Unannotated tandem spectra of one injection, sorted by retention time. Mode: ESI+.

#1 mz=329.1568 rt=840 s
{329.160, 100} {90.975, 19} {263.085, 14} {226.254, 13} {87.044, 11} {190.904, 11} {180.084, 10} {122.034, 10}
{298.285, 9} {302.828, 8}

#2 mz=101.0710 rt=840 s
{101.071, 100} {88.995, 5}

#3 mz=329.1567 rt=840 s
{329.155, 100} {263.891, 17} {281.901, 13} {90.976, 13} {327.217, 12} {280.907, 12} {327.242, 10} {208.916, 8}
{188.141, 7} {286.318, 7}

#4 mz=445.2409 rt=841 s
{445.239, 100} {443.330, 31} {377.348, 8} {332.110, 7} {399.240, 7} {226.950, 6} {400.228, 6} {442.297, 5}
{348.093, 5} {401.706, 4}

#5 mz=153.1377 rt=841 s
{153.137, 100} {112.077, 10} {135.888, 8} {123.088, 7} {110.071, 7} {85.039, 4}

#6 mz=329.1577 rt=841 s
{329.155, 100} {286.906, 12} {116.977, 11} {90.980, 11} {281.903, 9} {83.038, 9} {87.046, 7} {118.965, 6}
{327.167, 6} {227.884, 6}

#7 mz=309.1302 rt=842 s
{309.133, 100} {183.103, 19} {270.027, 12} {249.182, 11} {80.950, 10} {160.062, 9} {204.964, 8} {236.965, 8}
{168.059, 8} {238.143, 8}

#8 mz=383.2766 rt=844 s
{383.273, 100} {135.004, 9} {381.232, 9} {253.104, 9} {355.173, 7} {101.072, 7} {377.222, 7} {381.202, 7}
{293.165, 6} {341.196, 6}

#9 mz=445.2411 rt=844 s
{445.245, 100} {443.332, 21} {443.292, 10} {170.971, 9} {331.182, 8} {402.963, 8} {299.161, 7} {329.725, 7}
{425.157, 7} {398.183, 7}

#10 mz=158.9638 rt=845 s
{90.976, 100}

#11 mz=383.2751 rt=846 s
{383.275, 100} {216.792, 8} {300.906, 8} {307.049, 7} {226.077, 6} {230.110, 6} {320.133, 6} {167.991, 6}
{303.306, 6} {239.127, 6}

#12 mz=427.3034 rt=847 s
{427.303, 100} {90.977, 11} {425.204, 8} {165.093, 7} {184.981, 6} {425.450, 6} {223.097, 6} {138.051, 5}
{283.155, 5} {381.066, 5}

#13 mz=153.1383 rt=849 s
{153.137, 100} {139.096, 11} {133.931, 10} {136.111, 9} {111.077, 5}

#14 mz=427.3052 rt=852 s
{427.303, 100} {90.977, 8} {226.956, 8} {238.115, 7} {177.129, 5} {162.996, 5} {162.055, 5} {425.278, 4}
{117.968, 4} {379.973, 4}

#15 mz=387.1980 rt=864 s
{387.202, 100} {385.257, 29} {385.217, 13} {80.947, 9} {341.186, 9} {90.977, 6} {338.008, 6} {83.086, 5}
{148.085, 5} {223.008, 5}

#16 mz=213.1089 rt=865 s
{213.112, 100} {131.089, 11} {153.163, 11} {97.092, 9}

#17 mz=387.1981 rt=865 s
{387.200, 100} {385.254, 30} {341.193, 12} {242.855, 8} {385.295, 8} {167.035, 7} {260.143, 7} {340.016, 7}
{358.732, 7} {253.018, 6}

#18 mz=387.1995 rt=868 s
{387.195, 100} {385.249, 27} {341.190, 23} {90.976, 19} {253.895, 16} {168.075, 8} {364.259, 8} {211.023, 7}
{216.922, 7} {286.249, 7}

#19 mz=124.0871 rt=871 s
{124.087, 100} {81.069, 1}

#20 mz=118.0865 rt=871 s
{118.087, 100} {91.912, 8}

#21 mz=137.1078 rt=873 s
{137.110, 100} {97.073, 8}

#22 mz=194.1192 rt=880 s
{194.117, 100} {135.043, 19} {107.034, 7}

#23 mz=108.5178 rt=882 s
{98.016, 100} {87.006, 44} {106.015, 15} {88.003, 13} {97.012, 13} {107.018, 12} {95.965, 11} {106.124, 9}
{105.934, 6} {82.014, 5}

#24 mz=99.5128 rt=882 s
{97.010, 100} {88.004, 29} {98.010, 15} {92.951, 6}

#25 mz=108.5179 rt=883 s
{98.013, 100} {87.006, 48} {96.009, 24} {86.006, 19} {106.015, 14} {107.017, 12} {97.008, 11} {88.005, 6}
{85.009, 6} {101.862, 6}

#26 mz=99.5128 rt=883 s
{97.010, 100} {88.005, 42} {98.007, 19} {87.005, 8} {79.000, 5}

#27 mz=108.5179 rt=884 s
{87.005, 100} {96.010, 71} {98.015, 67} {86.007, 19} {105.016, 15} {88.007, 12} {77.998, 10} {106.016, 10}
{97.018, 5}

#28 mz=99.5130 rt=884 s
{97.010, 100} {88.004, 63} {98.010, 30} {96.010, 23} {87.005, 21} {90.939, 8} {88.029, 7} {79.003, 6}
{79.022, 5} {89.952, 5}

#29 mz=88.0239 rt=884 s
{86.007, 100} {74.930, 45} {86.027, 44}

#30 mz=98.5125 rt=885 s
{87.005, 100} {96.010, 66} {97.009, 16} {78.000, 10} {90.947, 6}

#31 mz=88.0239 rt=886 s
{86.007, 100} {78.000, 37} {79.019, 22}

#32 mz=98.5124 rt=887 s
{96.010, 100} {87.005, 96} {95.013, 10} {90.950, 10} {97.010, 6} {86.006, 4}

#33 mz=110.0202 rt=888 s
{87.005, 100} {96.010, 79} {99.014, 26} {110.019, 11} {105.014, 8} {97.010, 6} {78.000, 6} {98.015, 5}
{86.007, 4}

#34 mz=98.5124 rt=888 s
{87.005, 100} {96.010, 94} {95.012, 7} {97.008, 6}

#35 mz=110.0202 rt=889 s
{87.005, 100} {96.010, 81} {99.014, 21} {98.015, 9} {105.014, 9} {110.021, 8} {97.010, 8} {77.999, 7}
{86.007, 6} {106.016, 5}

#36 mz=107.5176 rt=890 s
{95.013, 100} {86.008, 85} {93.019, 68} {87.006, 33} {79.993, 31} {98.974, 26} {96.007, 22} {105.029, 16}

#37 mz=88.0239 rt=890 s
{86.007, 100} {88.027, 46} {78.001, 30}

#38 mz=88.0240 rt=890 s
{86.009, 100} {77.998, 95}

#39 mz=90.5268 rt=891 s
{87.004, 100} {88.024, 29} {79.020, 10} {78.001, 7} {88.007, 7}

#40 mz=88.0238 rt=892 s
{86.006, 100} {77.997, 47} {85.916, 45}

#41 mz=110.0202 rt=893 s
{87.005, 100} {96.010, 62} {99.014, 27} {98.015, 12} {105.014, 6} {110.020, 6} {77.999, 6} {99.948, 5}
{106.015, 4} {97.011, 4}

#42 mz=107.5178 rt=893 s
{93.022, 100} {87.004, 55} {86.008, 31} {95.011, 28} {82.996, 20} {94.012, 17} {98.098, 16} {105.028, 16}
{98.017, 13} {85.007, 11}

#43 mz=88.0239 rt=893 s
{86.008, 100} {77.998, 63} {84.939, 35}

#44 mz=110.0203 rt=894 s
{87.005, 100} {96.010, 72} {99.013, 28} {110.020, 8} {95.012, 6} {78.001, 5} {97.008, 4}

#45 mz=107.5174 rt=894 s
{95.012, 100} {87.004, 43} {93.022, 42} {84.017, 18} {86.005, 16} {87.021, 14} {90.907, 11}

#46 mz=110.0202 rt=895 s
{87.005, 100} {96.010, 69} {99.013, 22} {110.021, 9} {105.014, 9} {97.010, 5}

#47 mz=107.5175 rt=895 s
{86.006, 100} {87.003, 83} {93.021, 65} {95.012, 44} {94.009, 26} {77.003, 23} {104.030, 12} {92.976, 11}
{103.930, 10} {104.063, 10}

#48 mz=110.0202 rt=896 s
{87.005, 100} {96.010, 74} {99.013, 23} {105.015, 7} {78.000, 6} {110.021, 4}

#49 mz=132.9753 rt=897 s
{113.962, 100} {123.018, 30} {90.906, 27} {90.946, 24} {86.103, 21} {115.970, 20} {122.015, 17} {110.013, 16}
{114.019, 16} {92.952, 16}

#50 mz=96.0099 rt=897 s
{87.005, 100} {96.012, 85} {76.998, 35} {77.999, 20}

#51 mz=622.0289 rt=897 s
{622.030, 100} {204.969, 10} {244.927, 9} {287.942, 9} {509.300, 8} {331.957, 8} {435.226, 7} {167.021, 7}
{540.017, 7} {285.955, 6}

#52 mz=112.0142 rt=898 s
{87.005, 100} {96.010, 73} {97.010, 21} {99.950, 17} {90.950, 16} {78.000, 9} {100.943, 7} {108.962, 6}
{99.012, 6} {98.011, 5}

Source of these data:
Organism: Mus musculus
Mass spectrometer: maXis
Sample: treatment: Streptococcus with PIC; material: cecum
Dataset: CalTech murine model autism study
